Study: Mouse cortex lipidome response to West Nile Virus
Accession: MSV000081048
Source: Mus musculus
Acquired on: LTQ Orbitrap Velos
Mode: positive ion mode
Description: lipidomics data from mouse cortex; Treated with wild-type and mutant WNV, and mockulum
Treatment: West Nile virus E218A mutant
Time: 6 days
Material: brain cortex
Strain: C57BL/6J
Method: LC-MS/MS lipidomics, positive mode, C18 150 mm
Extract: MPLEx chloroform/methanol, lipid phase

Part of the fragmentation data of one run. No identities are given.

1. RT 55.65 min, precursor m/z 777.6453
ProductMz | int
---: | ---:
184.0538 | 100.0
184.9963 | 11.6
314.6709 | 5.5
316.9473 | 12.2
367.8839 | 4.5
416.3123 | 13.5
419.2100 | 7.9
493.5687 | 13.1
653.5294 | 5.6
662.6135 | 7.3
729.0677 | 9.7
759.5813 | 16.5
760.6934 | 32.9

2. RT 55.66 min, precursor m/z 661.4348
ProductMz | int
---: | ---:
123.0376 | 4.2
427.2966 | 34.9
535.4592 | 15.6
605.4665 | 100.0

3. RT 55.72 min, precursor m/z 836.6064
ProductMz | int
---: | ---:
184.0571 | 100.0
535.5634 | 1.0
552.1566 | 4.1
553.1692 | 11.9
604.8325 | 1.8
616.5450 | 2.8
622.5258 | 7.8
651.6907 | 65.8
653.8376 | 10.2
694.7716 | 3.1
777.7880 | 2.1
808.6787 | 1.6
811.3503 | 2.9
817.7921 | 3.0
818.8494 | 4.4

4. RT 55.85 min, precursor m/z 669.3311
ProductMz | int
---: | ---:
192.1348 | 7.7
277.3068 | 52.8
283.2568 | 100.0
284.1107 | 17.0
302.2599 | 10.9
311.2864 | 60.1
339.9730 | 34.2
517.0336 | 10.0
570.4658 | 19.7
607.6555 | 5.1
634.4779 | 5.8
650.7265 | 35.9
652.3589 | 62.1

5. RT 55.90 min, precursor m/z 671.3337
ProductMz | int
---: | ---:
181.2180 | 2.1
277.2758 | 6.4
295.3309 | 53.2
296.3224 | 15.8
297.3483 | 27.6
312.2394 | 3.0
340.0199 | 18.1
340.9445 | 6.4
341.9975 | 24.8
653.3909 | 14.1
654.3795 | 100.0
655.0003 | 1.5
663.7133 | 1.0

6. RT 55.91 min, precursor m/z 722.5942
ProductMz | int
---: | ---:
184.0467 | 100.0
185.0296 | 29.9
186.0506 | 10.3

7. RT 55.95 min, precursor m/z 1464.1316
ProductMz | int
---: | ---:
567.0358 | 2.9
567.7841 | 1.5
578.7438 | 3.0
645.6461 | 2.4
701.6682 | 3.9
718.7054 | 13.0
720.7299 | 54.1
734.7551 | 15.9
744.7227 | 100.0
745.7668 | 9.2
756.3595 | 1.8
758.7579 | 3.7
805.7749 | 7.8
884.8384 | 8.5
928.3020 | 12.3
935.0979 | 3.5
1021.4502 | 1.6
1038.4115 | 2.3
1097.0414 | 1.6
1190.1155 | 5.4
1210.6108 | 2.0
1345.7751 | 1.3
1365.4004 | 3.1
1433.7183 | 2.0
1449.1504 | 62.4

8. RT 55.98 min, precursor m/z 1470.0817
ProductMz | int
---: | ---:
554.3635 | 29.2
568.1504 | 8.9
603.6552 | 28.5
721.4918 | 100.0
722.5104 | 16.3
727.5981 | 42.5
732.3478 | 14.6
734.5852 | 30.7
736.5580 | 6.5
748.4752 | 21.4
749.6671 | 18.6
750.6625 | 17.0
806.8231 | 32.8
831.3160 | 4.6
903.8298 | 14.9
958.1145 | 7.4
982.4449 | 7.6
997.3337 | 5.0
998.4364 | 6.2
1091.2798 | 8.0
1169.1351 | 15.7
1228.2507 | 7.8
1335.3058 | 6.8
1356.1628 | 39.4
1408.2416 | 7.4
1467.5452 | 9.3

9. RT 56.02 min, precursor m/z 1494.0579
ProductMz | int
---: | ---:
627.6277 | 1.1
720.6414 | 100.0
721.6252 | 29.4
734.6619 | 10.9
735.6852 | 2.8
774.6357 | 69.5
775.6249 | 23.6
788.6570 | 14.2
789.7131 | 5.2
903.6642 | 3.9
904.6885 | 1.4
957.6780 | 10.3
958.7266 | 4.6
1435.1639 | 4.1
1436.2369 | 2.6

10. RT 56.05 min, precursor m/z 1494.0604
ProductMz | int
---: | ---:
627.7258 | 1.0
718.6807 | 6.5
720.6028 | 100.0
721.7261 | 1.0
726.5654 | 1.4
732.7056 | 1.8
734.7068 | 17.5
745.6079 | 1.4
746.4990 | 2.0
748.5671 | 1.3
750.5455 | 2.4
760.7330 | 1.8
768.6718 | 2.3
774.6898 | 63.8
775.6670 | 8.2
788.6481 | 25.1
789.7473 | 2.9
805.7025 | 1.5
903.7690 | 1.3
957.7166 | 7.8
1435.2303 | 4.0
1468.9974 | 3.2

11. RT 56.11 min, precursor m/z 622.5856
ProductMz | int
---: | ---:
352.1937 | 100.0
379.9775 | 19.5
434.1527 | 37.5
509.3713 | 63.6
532.4269 | 38.6
566.3589 | 87.5

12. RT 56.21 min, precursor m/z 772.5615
ProductMz | int
---: | ---:
184.1557 | 5.8
185.0597 | 1.0
186.0554 | 4.0
274.3436 | 3.3
322.9008 | 1.7
354.3822 | 3.9
394.3828 | 1.4
434.3954 | 5.5
603.5525 | 7.1
604.9128 | 3.7
627.6179 | 5.8
628.6685 | 4.6
629.5559 | 38.2
630.5858 | 10.8
631.6962 | 100.0
632.4934 | 11.3
638.5809 | 1.8
652.3815 | 4.7
713.5577 | 6.5
743.8237 | 2.2
754.5991 | 6.2

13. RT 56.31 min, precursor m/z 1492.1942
ProductMz | int
---: | ---:
746.6365 | 100.0
747.6445 | 25.6
748.6348 | 1.3
760.6196 | 17.4
761.7454 | 4.6
831.7262 | 1.6
929.6842 | 7.9
930.6810 | 2.6
1433.0990 | 2.9
1434.2849 | 1.4

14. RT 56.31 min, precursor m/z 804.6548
ProductMz | int
---: | ---:
183.9336 | 2.3
257.0492 | 2.6
266.2537 | 4.2
340.0200 | 9.7
343.7566 | 11.0
429.5241 | 3.0
447.2301 | 3.6
538.5426 | 8.7
567.6373 | 4.1
612.7943 | 9.6
616.4647 | 3.2
624.6389 | 100.0
636.5402 | 7.4
642.7544 | 22.2
745.6249 | 9.4
762.8771 | 11.2
768.4138 | 2.3
786.7078 | 4.3
796.1414 | 11.0

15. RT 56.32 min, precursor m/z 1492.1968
ProductMz | int
---: | ---:
617.3646 | 3.2
710.5822 | 9.9
746.8233 | 100.0
760.8361 | 25.0
852.7974 | 7.8
930.1331 | 10.1
1086.8011 | 1.7
1240.2559 | 3.5
1432.0583 | 3.5
1433.1696 | 11.6
1475.3800 | 2.6

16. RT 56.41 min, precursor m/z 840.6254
ProductMz | int
---: | ---:
184.0173 | 100.0
185.0287 | 30.4
186.0709 | 10.9
341.3510 | 1.1
476.4710 | 1.1
574.4071 | 1.4
602.5673 | 2.2
654.7482 | 2.5
655.6915 | 78.3
663.4846 | 1.2
699.6980 | 1.7
742.5507 | 6.3
795.4635 | 1.5
822.8507 | 2.1

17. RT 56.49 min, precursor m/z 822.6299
ProductMz | int
---: | ---:
183.9870 | 100.0
184.9480 | 3.4
412.4312 | 2.2
462.3882 | 8.7
482.0468 | 2.1
494.5287 | 5.5
512.4609 | 5.5
623.6688 | 2.2
630.8391 | 3.7
642.6039 | 63.0
644.6335 | 7.0
660.6581 | 54.0
724.9109 | 2.6
763.6350 | 17.4
789.2273 | 2.1
804.7827 | 14.3

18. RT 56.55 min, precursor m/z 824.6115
ProductMz | int
---: | ---:
184.1203 | 100.0
185.0394 | 11.9
186.0738 | 1.7
364.9730 | 1.3
382.2646 | 6.4
384.3828 | 5.2
412.7267 | 2.0
424.4997 | 2.6
463.4387 | 1.7
509.6133 | 3.2
515.1034 | 5.2
591.6354 | 3.5
603.8790 | 6.8
629.4572 | 5.5
643.7032 | 12.0
644.6127 | 20.9
662.7117 | 4.7
683.6433 | 9.4
700.4821 | 3.3
701.8828 | 5.0
709.6405 | 5.4
726.5510 | 4.6
745.7750 | 2.5
765.5344 | 5.9
779.3405 | 3.0
806.6514 | 24.5

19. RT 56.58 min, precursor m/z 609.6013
ProductMz | int
---: | ---:
167.1591 | 4.5
179.1788 | 16.4
225.1035 | 19.5
231.1914 | 11.1
281.3419 | 10.1
293.3586 | 11.9
297.1937 | 7.3
307.3365 | 16.6
311.0948 | 4.0
321.2737 | 6.5
325.2701 | 36.7
345.3464 | 6.6
356.9283 | 3.1
359.3439 | 4.2
370.3761 | 8.5
381.0172 | 8.1
423.3725 | 100.0
439.0475 | 4.2
463.2121 | 14.2
464.5624 | 11.2
465.5022 | 15.7
481.2279 | 17.0
491.4756 | 17.5
495.3340 | 17.2
509.2031 | 20.7
511.5415 | 21.2
517.7144 | 25.8
521.1257 | 4.3
533.4219 | 12.8
535.5811 | 65.1
537.6110 | 60.9
551.5890 | 25.1
553.3997 | 21.3
577.8849 | 7.2
591.5333 | 58.9
592.3658 | 19.4

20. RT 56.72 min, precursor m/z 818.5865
ProductMz | int
---: | ---:
183.9371 | 13.2
378.2503 | 2.0
399.2730 | 2.3
478.1701 | 1.1
481.4731 | 1.3
534.8521 | 2.1
577.6266 | 1.8
631.3835 | 1.3
633.6292 | 100.0
637.9711 | 1.4
638.7380 | 2.3
650.5696 | 2.3
656.6575 | 2.2
672.5414 | 1.4
676.6058 | 1.8
677.6288 | 21.6
678.5275 | 3.0
684.5934 | 1.4
694.6133 | 1.4
695.5802 | 4.2
720.5081 | 5.6
758.4689 | 3.3
759.6230 | 11.9
761.6533 | 1.9
775.6354 | 8.5
776.4613 | 1.1
782.4950 | 1.4
800.6729 | 7.7

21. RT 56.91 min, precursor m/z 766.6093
ProductMz | int
---: | ---:
124.9998 | 2.7
127.0037 | 1.2
184.0732 | 100.0
185.0769 | 43.7
186.0775 | 47.8
187.0810 | 10.2
188.0821 | 1.8

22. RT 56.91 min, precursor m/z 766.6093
ProductMz | int
---: | ---:
183.9987 | 100.0
184.9905 | 36.6
185.9774 | 57.2
187.0576 | 19.3
378.3513 | 1.1
481.2834 | 1.3
507.4671 | 1.3
509.4620 | 2.9
527.5907 | 2.1
528.4230 | 1.4
581.6992 | 1.4
586.5889 | 4.5
625.5153 | 1.5
638.5084 | 1.2
723.8077 | 1.3
749.5563 | 2.1

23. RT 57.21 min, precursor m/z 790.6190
ProductMz | int
---: | ---:
184.0324 | 100.0
185.0024 | 27.5
186.0189 | 13.3
524.5341 | 1.0
525.4695 | 1.5
526.4686 | 1.2

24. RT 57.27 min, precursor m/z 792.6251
ProductMz | int
---: | ---:
124.9997 | 3.0
164.0081 | 1.9
184.0732 | 100.0
185.0769 | 41.9
186.0776 | 42.0
187.0810 | 8.9
188.0818 | 1.5
629.5484 | 1.2
651.5317 | 2.4

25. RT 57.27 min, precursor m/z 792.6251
ProductMz | int
---: | ---:
184.0026 | 100.0
185.0476 | 54.3
186.0738 | 47.6
187.1227 | 21.3
188.1722 | 1.7
313.1600 | 2.1
449.3156 | 2.2
451.1998 | 2.1
483.1548 | 1.7
526.3754 | 5.6
528.3411 | 1.6
554.5175 | 4.2
611.6835 | 1.7
612.6606 | 2.5
629.7698 | 3.6
651.6114 | 78.0
669.6656 | 4.8
749.6173 | 35.0
756.5208 | 4.7
774.8766 | 1.9

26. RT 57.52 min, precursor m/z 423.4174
ProductMz | int
---: | ---:
95.0166 | 3.8
149.1351 | 2.0
191.1044 | 9.8
213.1088 | 5.8
247.1768 | 11.8
279.3491 | 2.7
331.3628 | 7.0
333.3811 | 4.4
369.4450 | 100.0

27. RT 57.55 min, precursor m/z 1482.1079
ProductMz | int
---: | ---:
339.2081 | 13.7
340.4177 | 6.6
361.2678 | 7.0
362.3535 | 5.8
390.2244 | 18.9
391.3220 | 23.9
392.2831 | 44.4
393.3438 | 10.3
394.3188 | 8.7
485.4036 | 3.7
587.7222 | 7.3
588.6995 | 14.2
589.5702 | 10.2
611.6920 | 5.2
612.7052 | 14.7
613.7037 | 5.3
693.5336 | 3.5
711.4051 | 6.3
728.6910 | 31.1
729.6262 | 62.2
730.6569 | 26.8
732.8944 | 2.8
734.7155 | 8.3
747.7065 | 2.9
752.5476 | 94.7
753.5579 | 100.0
754.6111 | 61.7
778.5131 | 2.8
978.8206 | 12.8
979.9774 | 12.1
980.9437 | 10.6
1000.9160 | 8.1
1001.8146 | 8.7
1002.9462 | 16.8
1261.2181 | 5.0
1462.9540 | 3.7

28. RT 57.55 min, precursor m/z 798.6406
ProductMz | int
---: | ---:
101.0252 | 1.4
112.9885 | 1.3
120.9659 | 13.8
124.9994 | 3.0
133.9731 | 1.2
145.9981 | 2.3
164.0079 | 17.5
184.0729 | 100.0
184.0990 | 1.6
185.0767 | 3.8
186.0786 | 1.9
199.2346 | 1.3
202.8853 | 1.3
204.8087 | 1.3
220.0690 | 1.6
235.8398 | 1.3
241.9651 | 1.4
264.2710 | 1.8
265.2711 | 2.5
307.2999 | 6.1
475.8618 | 1.4
487.2198 | 6.5
552.4481 | 1.3
635.5407 | 2.5
657.5159 | 21.8
755.4959 | 17.4
775.1263 | 1.6

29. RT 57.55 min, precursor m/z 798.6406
ProductMz | int
---: | ---:
184.0572 | 5.7
264.0847 | 1.1
266.3048 | 6.4
341.1029 | 1.1
406.3639 | 3.0
414.4365 | 4.9
487.5550 | 5.3
495.7617 | 3.0
505.2200 | 5.2
509.6520 | 1.8
603.7899 | 2.2
607.0178 | 1.2
615.5612 | 1.8
616.6067 | 9.6
617.7581 | 5.1
618.6941 | 11.1
620.6882 | 2.9
635.7413 | 4.1
636.6403 | 2.3
649.5983 | 1.8
657.6981 | 19.5
675.6019 | 12.0
676.8671 | 1.1
739.6382 | 7.3
755.5127 | 100.0
756.6088 | 6.0
769.1107 | 2.4
780.2300 | 4.0
781.6975 | 1.6

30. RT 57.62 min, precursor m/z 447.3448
ProductMz | int
---: | ---:
141.1552 | 4.3
289.1586 | 31.0
293.3645 | 12.5
294.3465 | 100.0
307.3507 | 17.1
392.2934 | 19.2
429.5048 | 23.6
443.0991 | 4.5

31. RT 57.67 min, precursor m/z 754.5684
ProductMz | int
---: | ---:
204.1687 | 1.2
269.1198 | 1.7
272.2942 | 1.1
313.2068 | 3.7
314.3367 | 1.1
361.2842 | 34.1
362.2709 | 34.2
363.3187 | 9.1
390.4152 | 2.1
392.2313 | 92.6
393.2448 | 100.0
394.2303 | 46.7
448.3465 | 4.7
449.3374 | 2.3
466.4413 | 1.6
484.4751 | 2.1
485.2749 | 3.2
543.6491 | 1.1
562.5388 | 3.5
574.5703 | 44.8
581.7300 | 1.8
590.6665 | 1.2
592.6472 | 16.1
613.6518 | 3.7
624.5305 | 1.6
655.5708 | 3.8
710.6415 | 5.7
711.6010 | 5.5
718.6501 | 1.2
735.5695 | 61.8
736.5828 | 31.1
737.9576 | 1.5

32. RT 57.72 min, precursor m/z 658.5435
ProductMz | int
---: | ---:
140.9286 | 46.1
145.1231 | 11.2
148.0189 | 37.2
156.0123 | 22.7
165.1779 | 20.7
174.0247 | 40.9
175.0946 | 84.4
186.1927 | 41.2
202.1320 | 16.2
211.0997 | 31.7
224.2757 | 35.9
233.1408 | 46.3
241.1926 | 32.6
264.2894 | 28.6
271.2382 | 23.3
342.3592 | 100.0
355.2770 | 55.1
372.2766 | 35.8
373.3317 | 8.6
423.0493 | 18.7
479.3928 | 9.4
509.6070 | 49.9
520.4540 | 25.3
640.7057 | 65.0

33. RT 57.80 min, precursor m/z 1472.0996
ProductMz | int
---: | ---:
361.2284 | 10.2
392.2824 | 27.1
484.3744 | 1.8
579.5793 | 83.4
611.6009 | 10.1
720.5356 | 55.9
721.1712 | 1.8
734.7021 | 3.7
752.5997 | 100.0
770.4248 | 1.9
970.9083 | 31.9
1353.8335 | 1.0

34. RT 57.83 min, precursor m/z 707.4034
ProductMz | int
---: | ---:
151.1227 | 1.3
184.0781 | 1.2
321.9703 | 30.2
333.3721 | 23.2
351.3049 | 100.0
352.2914 | 1.1
371.1640 | 1.5
565.6136 | 1.0
566.6001 | 1.7
688.6229 | 1.9
689.7003 | 12.2
690.3806 | 41.9
691.0443 | 1.1

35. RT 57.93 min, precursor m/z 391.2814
ProductMz | int
---: | ---:
141.9639 | 1.0
294.3182 | 100.0
307.2863 | 1.2
373.3777 | 1.6
391.2857 | 27.8

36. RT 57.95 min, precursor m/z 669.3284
ProductMz | int
---: | ---:
225.2274 | 22.2
283.2767 | 23.5
293.0974 | 19.4
311.3527 | 100.0
328.1911 | 63.1
329.2181 | 43.6
340.3320 | 37.3
341.1659 | 10.4
345.2711 | 23.8
346.2676 | 50.4
347.1255 | 10.1
422.4002 | 5.4
467.4165 | 36.1
502.5303 | 19.2
529.5685 | 15.2
560.2303 | 35.8
625.5453 | 12.0
633.6750 | 7.8
637.6567 | 9.0
650.9039 | 27.1
651.6010 | 67.9
655.9130 | 5.4

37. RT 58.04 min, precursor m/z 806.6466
ProductMz | int
---: | ---:
93.0698 | 2.0
95.0855 | 5.0
97.1012 | 1.6
107.0855 | 1.4
109.1012 | 3.5
121.1012 | 2.9
123.1166 | 1.4
124.9997 | 1.6
135.1167 | 2.5
149.1328 | 1.1
184.0731 | 33.8
250.2526 | 10.4
252.2683 | 18.0
262.2529 | 56.0
264.2683 | 100.0
266.2840 | 2.9
280.2633 | 4.9
282.2788 | 9.9
626.5861 | 2.4
628.6027 | 2.8
806.6409 | 1.5

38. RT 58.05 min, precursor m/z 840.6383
ProductMz | int
---: | ---:
184.0214 | 100.0
185.0132 | 2.9
186.0679 | 3.4
377.3607 | 2.2
492.4053 | 1.8
527.3668 | 2.2
530.3190 | 1.7
548.4535 | 1.4
554.6315 | 1.6
557.3012 | 2.1
633.6504 | 1.4
655.5530 | 12.0
673.5105 | 1.1
797.6243 | 1.8
822.5994 | 1.8

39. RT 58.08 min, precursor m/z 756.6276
ProductMz | int
---: | ---:
364.2288 | 2.7
365.3798 | 4.7
366.2818 | 2.8
367.4138 | 2.5
389.4323 | 2.0
390.2939 | 7.4
391.2875 | 9.3
392.2834 | 7.2
393.3388 | 1.1
576.6249 | 6.0
594.6073 | 1.3
613.6113 | 6.5
614.5693 | 10.8
615.6025 | 100.0
697.5952 | 7.3
737.6677 | 2.0
738.6333 | 26.9

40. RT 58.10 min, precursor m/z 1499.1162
ProductMz | int
---: | ---:
361.3196 | 1.5
364.3543 | 1.7
365.3343 | 1.7
390.3307 | 6.9
391.3001 | 2.2
392.2508 | 4.7
393.2631 | 4.4
485.4017 | 1.2
605.5475 | 93.7
606.5718 | 18.5
607.6549 | 13.0
613.5374 | 61.0
614.3492 | 2.2
631.7190 | 3.1
639.7023 | 1.2
655.6831 | 1.6
656.6383 | 1.4
734.6047 | 2.1
736.6248 | 1.8
745.9874 | 6.2
746.6074 | 45.1
747.5481 | 9.7
748.6015 | 5.7
752.5787 | 6.5
753.6117 | 19.6
754.6036 | 100.0
772.7228 | 2.4
797.7643 | 1.4
969.0635 | 1.2
994.8998 | 4.9
997.0952 | 1.7
997.8936 | 2.4
998.8973 | 4.5
1255.9717 | 1.2
1359.2211 | 1.8
1482.1780 | 1.6
